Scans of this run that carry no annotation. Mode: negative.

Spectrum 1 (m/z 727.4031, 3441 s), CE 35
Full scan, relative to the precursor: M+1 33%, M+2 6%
683.4741 (100), 556.4193 (89), 358.2404 (35), 611.4649 (29), 684.4173 (26), 709.4621 (21), 512.3995 (17), 557.4057 (16), 612.5728 (15), 639.5436 (13), 610.4249 (12), 457.4002 (11), 536.5888 (11), 538.5267 (10), 665.5090 (8), 579.4636 (8), 368.3914 (6), 314.2969 (6), 655.4933 (6), 359.2720 (5), 261.2235 (5), 482.4377 (5), 656.5400 (5), 562.3246 (4), 710.5446 (4), 485.4978 (4), 628.3495 (4), 365.2132 (4)

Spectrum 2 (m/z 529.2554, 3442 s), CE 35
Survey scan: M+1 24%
265.1351 (100), 264.0793 (93), 202.2123 (10), 302.2825 (7), 389.3447 (4), 318.3453 (4), 493.9427 (3)

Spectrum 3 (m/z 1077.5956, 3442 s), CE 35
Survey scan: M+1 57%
1033.5704 (100)

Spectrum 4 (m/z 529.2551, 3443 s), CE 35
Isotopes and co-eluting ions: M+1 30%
264.1554 (100), 202.2456 (3)

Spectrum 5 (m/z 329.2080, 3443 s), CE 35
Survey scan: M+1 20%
115.9465 (100), 212.1225 (76), 194.0647 (31), 285.1640 (24), 171.2036 (10), 130.0840 (9), 215.1813 (8), 311.3316 (5), 198.1131 (4), 267.3100 (4), 281.2325 (3), 283.2064 (3)

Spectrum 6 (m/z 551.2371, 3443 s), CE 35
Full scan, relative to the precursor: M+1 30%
264.1484 (100), 202.1303 (5), 533.3159 (4)

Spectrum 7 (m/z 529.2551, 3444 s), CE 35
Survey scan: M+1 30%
264.1743 (100), 265.2458 (98), 485.4594 (17), 494.1758 (8), 486.5339 (5), 511.4338 (4)

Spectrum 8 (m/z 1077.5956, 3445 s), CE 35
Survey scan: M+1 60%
1033.6107 (100)

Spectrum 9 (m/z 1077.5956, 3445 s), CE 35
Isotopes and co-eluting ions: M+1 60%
1033.7882 (100), 1034.6255 (60)

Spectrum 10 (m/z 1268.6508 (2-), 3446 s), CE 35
1204.4187 (100), 1006.7841 (62), 960.4677 (57), 1558.7881 (54), 1559.8561 (27), 1430.7609 (25), 1247.8840 (23), 961.6031 (19), 1195.4327 (18), 1106.6479 (18), 1251.7036 (17), 1429.5743 (13), 863.5139 (13), 1413.6869 (11), 1431.7335 (11), 1146.9794 (10), 1251.0554 (10), 1576.6837 (8), 997.8596 (8), 1246.7211 (8), 1171.6982 (8), 1015.7335 (7), 1128.3179 (7), 942.2574 (7), 1183.4294 (6), 1333.6847 (6), 1088.5183 (5), 1089.8030 (5)

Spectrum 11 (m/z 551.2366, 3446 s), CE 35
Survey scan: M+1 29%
264.1363 (100), 202.1741 (7), 533.2385 (6)

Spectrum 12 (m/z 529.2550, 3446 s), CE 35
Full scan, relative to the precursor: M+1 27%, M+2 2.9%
264.1454 (100), 265.1177 (90), 494.1675 (11), 485.4417 (4)

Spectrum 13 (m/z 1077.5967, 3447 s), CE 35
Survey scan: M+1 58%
1033.5957 (100)

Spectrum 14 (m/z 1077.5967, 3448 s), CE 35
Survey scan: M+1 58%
1033.6333 (100), 1034.5739 (90)

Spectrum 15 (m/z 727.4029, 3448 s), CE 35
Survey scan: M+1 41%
683.4733 (100), 556.5464 (77), 358.3297 (45), 611.4608 (35), 512.4998 (21), 457.4462 (18), 709.4376 (17), 684.6034 (14), 639.5772 (12), 461.5307 (9), 691.4086 (8), 610.4158 (8), 561.8099 (7), 385.2827 (7), 261.2331 (7), 612.3979 (7), 482.3773 (7), 562.5305 (6), 655.6943 (5), 536.5329 (5), 507.5355 (5), 464.3320 (5), 513.4282 (5), 506.4196 (4), 665.9433 (4), 681.6748 (4), 640.4023 (4), 557.7904 (3)

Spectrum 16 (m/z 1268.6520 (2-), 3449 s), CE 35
1204.4287 (100), 960.4506 (50), 1006.7415 (44), 1558.7892 (42), 1559.9071 (30), 1195.4686 (23), 1248.1150 (23), 1251.2583 (22), 961.5745 (20), 1430.7745 (17), 1106.5286 (16), 863.5450 (15), 1430.0210 (14), 1171.6179 (11), 997.6223 (10), 1413.7854 (9), 1431.6637 (9), 1541.6323 (8), 998.6005 (8), 1088.4587 (8), 1247.0837 (7), 1333.5844 (7), 1073.3071 (7), 986.1544 (6), 1540.7428 (6), 1252.1727 (5), 1576.7716 (5), 1246.2822 (5)

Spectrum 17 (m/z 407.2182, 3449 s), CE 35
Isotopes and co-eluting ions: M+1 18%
276.1712 (100), 258.1645 (25), 129.9930 (23), 363.2083 (15), 319.1348 (8), 179.9727 (6), 389.1036 (6), 347.0912 (5), 372.1452 (4), 327.2400 (4), 345.3707 (4)

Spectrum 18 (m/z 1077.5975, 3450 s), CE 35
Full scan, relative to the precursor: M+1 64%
1033.5798 (100), 1034.5806 (79)

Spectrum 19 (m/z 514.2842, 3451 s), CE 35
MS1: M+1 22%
496.3168 (100), 353.3321 (60), 478.1494 (57), 371.3620 (40), 497.6028 (27), 413.7710 (17), 476.1785 (17), 370.3354 (16), 354.4052 (16), 369.2965 (14), 412.3529 (12), 351.3682 (11), 389.4783 (10), 432.2372 (10), 468.1711 (9), 430.4916 (9), 245.0702 (8), 333.3445 (8), 382.2833 (7), 394.2841 (7), 282.1581 (6), 378.2087 (6), 424.3078 (6), 285.3253 (6), 200.9288 (5), 263.1277 (5), 512.4907 (5), 505.5043 (5)

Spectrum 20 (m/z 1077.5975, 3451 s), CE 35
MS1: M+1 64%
1034.5555 (100), 1035.5776 (68)

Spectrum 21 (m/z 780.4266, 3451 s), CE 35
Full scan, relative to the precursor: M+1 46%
649.4077 (100), 736.5638 (33), 393.3436 (23), 605.3665 (21), 422.2972 (14), 471.4370 (7), 470.8115 (4), 436.4340 (4), 439.3677 (4), 570.4721 (3)

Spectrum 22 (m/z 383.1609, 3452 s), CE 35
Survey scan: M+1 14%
163.9920 (100), 218.1255 (47), 250.2531 (30), 339.1931 (20), 147.0708 (17), 200.0919 (13), 311.1761 (10), 366.2844 (5), 235.1853 (4), 365.2787 (4)

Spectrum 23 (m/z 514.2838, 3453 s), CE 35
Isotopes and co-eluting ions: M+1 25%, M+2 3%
496.3219 (100), 353.3470 (93), 497.4036 (35), 412.4404 (27), 478.1279 (26), 476.2744 (21), 371.3686 (20), 351.3489 (16), 354.3487 (12), 372.3746 (12), 368.1683 (11), 512.3264 (9), 333.0789 (8), 335.4109 (8), 325.3042 (8), 334.3681 (8), 415.4926 (8), 400.3436 (7), 414.4493 (7), 394.3750 (7), 337.1501 (7), 369.4567 (7), 402.4436 (6), 458.4808 (6), 469.8734 (6), 322.7278 (6), 387.4364 (6), 413.3829 (5)

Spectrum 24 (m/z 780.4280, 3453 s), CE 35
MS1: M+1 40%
649.3958 (100), 736.4771 (22), 393.3707 (22), 605.5001 (17), 422.3080 (14), 471.3420 (10), 570.4534 (4), 437.2371 (4), 423.4026 (3), 404.4050 (3), 519.4873 (3)

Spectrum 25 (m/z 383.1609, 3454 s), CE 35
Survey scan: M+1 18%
164.0822 (100), 218.1795 (46), 250.1958 (34), 147.0127 (16), 200.1045 (13), 339.1727 (11), 311.2310 (8), 294.1850 (5), 366.1336 (5), 235.1542 (4)

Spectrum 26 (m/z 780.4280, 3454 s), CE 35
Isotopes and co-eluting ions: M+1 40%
649.3572 (100), 650.3618 (82), 393.4352 (27), 605.4167 (23), 736.5524 (20), 737.5086 (19), 422.3439 (18), 471.4009 (14), 423.4273 (13), 606.6176 (12), 394.3701 (10), 472.3166 (8), 570.5557 (6), 440.5413 (5), 519.2622 (4), 437.3586 (4), 340.3467 (4), 566.4296 (3), 520.4628 (3)

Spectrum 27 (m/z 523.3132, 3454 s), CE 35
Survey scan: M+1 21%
197.1054 (100), 179.0307 (69), 348.2662 (30), 229.1983 (17), 479.3762 (16), 310.3073 (16), 487.1765 (15), 292.2657 (11), 342.2760 (9), 368.3486 (7), 180.1553 (6), 298.3570 (4), 277.0587 (4), 274.1250 (4)

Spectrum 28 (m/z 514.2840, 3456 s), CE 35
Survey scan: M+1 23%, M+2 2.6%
353.3078 (100), 496.4318 (92), 370.4557 (26), 430.3808 (25), 497.4011 (24), 369.3836 (23), 432.3334 (19), 354.3935 (18), 478.2855 (16), 333.2344 (16), 476.1923 (15), 468.1658 (15), 388.3534 (11), 378.1713 (10), 323.2731 (9), 512.4229 (9), 431.3312 (9), 456.4149 (8), 394.3406 (8), 414.1971 (8), 387.4183 (6), 367.4261 (6), 396.4521 (5), 238.1135 (5), 215.1730 (5), 319.2673 (5), 495.6870 (5), 410.3708 (5)

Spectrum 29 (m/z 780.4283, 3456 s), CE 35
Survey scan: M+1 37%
649.3626 (100), 393.3922 (27), 605.4547 (22), 736.4480 (22), 422.3492 (18), 471.3766 (12), 439.3516 (7), 519.4626 (6), 570.3991 (6), 423.2484 (4)

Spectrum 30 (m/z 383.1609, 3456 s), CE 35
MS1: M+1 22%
164.0441 (100), 218.0572 (57), 250.1401 (32), 147.0169 (17), 339.1874 (14), 199.9991 (13), 311.2142 (9), 235.1987 (3)

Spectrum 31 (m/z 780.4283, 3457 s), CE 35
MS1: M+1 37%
649.4019 (100), 650.3481 (55), 393.3966 (27), 736.5546 (20), 605.4172 (16), 422.3348 (14), 606.5591 (10), 471.3288 (9), 737.5535 (9), 423.3671 (8), 394.4196 (7), 570.4960 (4), 472.3062 (4), 340.2599 (4)

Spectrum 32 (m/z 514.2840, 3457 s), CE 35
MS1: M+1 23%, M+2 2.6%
496.4466 (100), 353.3223 (72), 354.3654 (54), 497.3232 (48), 498.3346 (39), 412.3584 (33), 371.4562 (32), 479.2327 (27), 414.4255 (26), 351.3495 (25), 402.8353 (20), 512.4594 (18), 432.4783 (15), 323.2530 (14), 430.3433 (14), 485.4288 (13), 352.3141 (13), 355.2759 (10), 471.3419 (10), 431.4637 (10), 429.3334 (10), 395.4221 (9), 469.0477 (9), 396.4278 (9), 394.3165 (9), 389.2893 (8), 413.4670 (8), 333.2662 (8)

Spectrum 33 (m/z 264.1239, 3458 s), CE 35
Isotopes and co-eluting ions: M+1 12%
202.0866 (100), 246.0805 (34), 127.9576 (27), 116.0237 (20), 147.0109 (16)

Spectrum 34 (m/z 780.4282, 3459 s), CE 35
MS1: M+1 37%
649.3999 (100), 650.4093 (58), 393.3665 (33), 605.4579 (23), 736.5347 (20), 422.3246 (14), 737.6561 (14), 471.3775 (14), 606.5727 (11), 423.3704 (9), 394.3722 (9), 340.2673 (4), 519.3311 (4), 570.5293 (4), 472.4626 (3)

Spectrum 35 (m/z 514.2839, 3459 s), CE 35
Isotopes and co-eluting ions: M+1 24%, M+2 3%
496.3604 (100), 353.3362 (89), 497.3229 (51), 371.4150 (44), 412.4528 (28), 354.3660 (24), 351.3484 (21), 512.3946 (19), 414.3815 (16), 333.3563 (15), 430.4440 (14), 370.4263 (14), 369.3339 (13), 498.4379 (12), 431.3147 (11), 450.5007 (10), 352.2650 (9), 485.5759 (8), 335.2761 (8), 433.4786 (8), 368.4228 (8), 372.3739 (7), 415.4598 (7), 411.4004 (7), 318.2744 (6), 403.9846 (6), 394.2277 (6), 300.3562 (5)

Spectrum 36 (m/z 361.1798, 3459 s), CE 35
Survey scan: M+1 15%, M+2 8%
244.0818 (100), 147.9406 (56), 317.3039 (34), 115.9274 (25), 313.3055 (18), 230.0755 (17), 343.2209 (14), 212.0317 (13), 247.1863 (8), 226.0275 (8), 178.1592 (7), 130.1274 (7), 203.0167 (6), 325.1851 (6), 269.2704 (5), 342.1826 (4), 299.1974 (4), 229.1406 (4)

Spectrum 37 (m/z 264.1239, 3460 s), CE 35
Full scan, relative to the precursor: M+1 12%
203.0950 (100), 202.1195 (48), 247.1760 (35), 128.0082 (23), 116.0385 (22), 148.0414 (16), 246.2766 (13), 128.9816 (10), 146.9514 (9), 117.0283 (7), 99.9388 (4)

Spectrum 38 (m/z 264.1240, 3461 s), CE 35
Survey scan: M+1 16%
202.0683 (100), 246.1007 (33), 128.0549 (28), 116.0381 (20), 147.0011 (16)

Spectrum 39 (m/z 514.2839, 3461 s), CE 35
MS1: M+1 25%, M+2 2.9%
496.3452 (100), 353.3909 (95), 497.4181 (87), 371.4406 (54), 354.3901 (47), 369.1849 (36), 372.4202 (34), 498.4211 (32), 370.4080 (31), 432.3027 (29), 351.4131 (29), 512.5225 (24), 398.2496 (22), 441.1783 (17), 412.4731 (17), 395.4518 (17), 479.2430 (16), 477.2106 (12), 373.4474 (12), 469.2266 (10), 333.2601 (10), 389.4226 (10), 335.1929 (10), 403.4546 (9), 485.3825 (8), 431.2234 (8), 383.4348 (7), 321.3015 (7)

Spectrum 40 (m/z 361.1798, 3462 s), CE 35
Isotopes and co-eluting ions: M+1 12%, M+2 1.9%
244.1021 (100), 147.9511 (69), 317.3346 (34), 116.0437 (28), 313.2474 (25), 343.2337 (13), 212.1157 (12), 230.1832 (12), 269.1417 (11), 247.1422 (9), 130.0079 (9), 226.0617 (8), 178.0008 (5), 203.1423 (5), 289.1401 (3), 194.0680 (3)

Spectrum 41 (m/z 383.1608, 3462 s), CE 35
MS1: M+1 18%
163.9757 (100), 218.0859 (47), 250.1086 (28), 146.9458 (19), 339.2053 (13), 165.0682 (11), 200.0685 (11), 219.1559 (8), 311.2041 (7), 251.2083 (6), 294.1744 (4), 235.1966 (4)

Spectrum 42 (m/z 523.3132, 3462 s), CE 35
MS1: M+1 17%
197.0643 (100), 179.0725 (85), 348.2558 (64), 310.3147 (20), 342.1953 (15), 292.3273 (15), 180.0879 (10), 480.0963 (10), 487.1824 (9), 485.2999 (9), 479.2103 (8), 229.1747 (7), 461.4584 (7), 392.2380 (7), 293.3215 (7), 505.4131 (6), 478.4421 (5), 194.0777 (5), 183.0407 (4), 438.4254 (4), 248.7663 (4), 455.8454 (3)

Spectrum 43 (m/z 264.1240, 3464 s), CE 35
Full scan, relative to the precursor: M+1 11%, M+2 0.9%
202.0832 (100), 246.1180 (29), 128.0242 (27), 115.9733 (21), 147.0289 (18)

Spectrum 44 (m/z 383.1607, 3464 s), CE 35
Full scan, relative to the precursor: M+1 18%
164.0108 (100), 218.0362 (50), 250.1079 (24), 147.0712 (16), 165.0878 (12), 200.0061 (11), 339.2319 (10), 219.0811 (9), 251.1469 (7), 311.1555 (6), 340.2570 (3), 294.2415 (3), 235.1183 (3)

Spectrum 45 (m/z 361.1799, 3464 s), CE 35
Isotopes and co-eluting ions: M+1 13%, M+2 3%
244.0740 (100), 147.9221 (44), 317.3239 (34), 313.1902 (27), 212.0761 (16), 116.0054 (13), 343.3214 (12), 230.2309 (11), 269.1572 (9), 226.1750 (8), 130.0316 (8), 247.2247 (6), 203.0898 (5), 194.0923 (5), 178.1576 (5), 168.2017 (4), 299.3452 (3)

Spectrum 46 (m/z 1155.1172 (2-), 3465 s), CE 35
1133.2842 (100), 1111.3645 (54)

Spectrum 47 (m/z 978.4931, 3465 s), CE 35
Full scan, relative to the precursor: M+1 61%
960.5389 (100), 934.5510 (95), 460.3746 (85), 719.3426 (50), 847.4814 (31), 736.4860 (19), 803.6807 (17), 720.4106 (15), 462.4183 (14), 804.5665 (11), 369.3818 (11), 488.3447 (10), 754.6024 (10), 578.4905 (9), 872.6520 (8), 961.4959 (7), 710.1950 (7), 825.5767 (6), 613.5274 (6), 721.5668 (6), 675.5275 (6), 737.5043 (6), 501.2781 (6), 566.4260 (6), 354.4195 (6), 625.5231 (6), 569.3462 (5), 484.5339 (5)

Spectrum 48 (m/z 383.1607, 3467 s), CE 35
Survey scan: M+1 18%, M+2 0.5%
164.0220 (100), 218.0140 (50), 250.1651 (25), 146.9930 (15), 339.1861 (14), 200.0532 (11), 165.0170 (10), 219.1435 (7), 311.2711 (6), 251.2397 (6), 235.2012 (4), 294.1507 (3), 340.2511 (3)

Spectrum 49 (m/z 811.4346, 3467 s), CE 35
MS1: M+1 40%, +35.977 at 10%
413.3321 (100), 397.2736 (17), 793.4451 (12), 510.3857 (12), 300.2929 (10)

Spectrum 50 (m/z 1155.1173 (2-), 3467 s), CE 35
1133.2833 (100), 1111.3104 (55)

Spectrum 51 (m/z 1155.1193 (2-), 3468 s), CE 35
1133.0525 (100), 1111.1288 (57)

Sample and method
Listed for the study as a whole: food metagenome, blank sample
MS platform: LTQ-FT (Thermo Fisher Scientific)
This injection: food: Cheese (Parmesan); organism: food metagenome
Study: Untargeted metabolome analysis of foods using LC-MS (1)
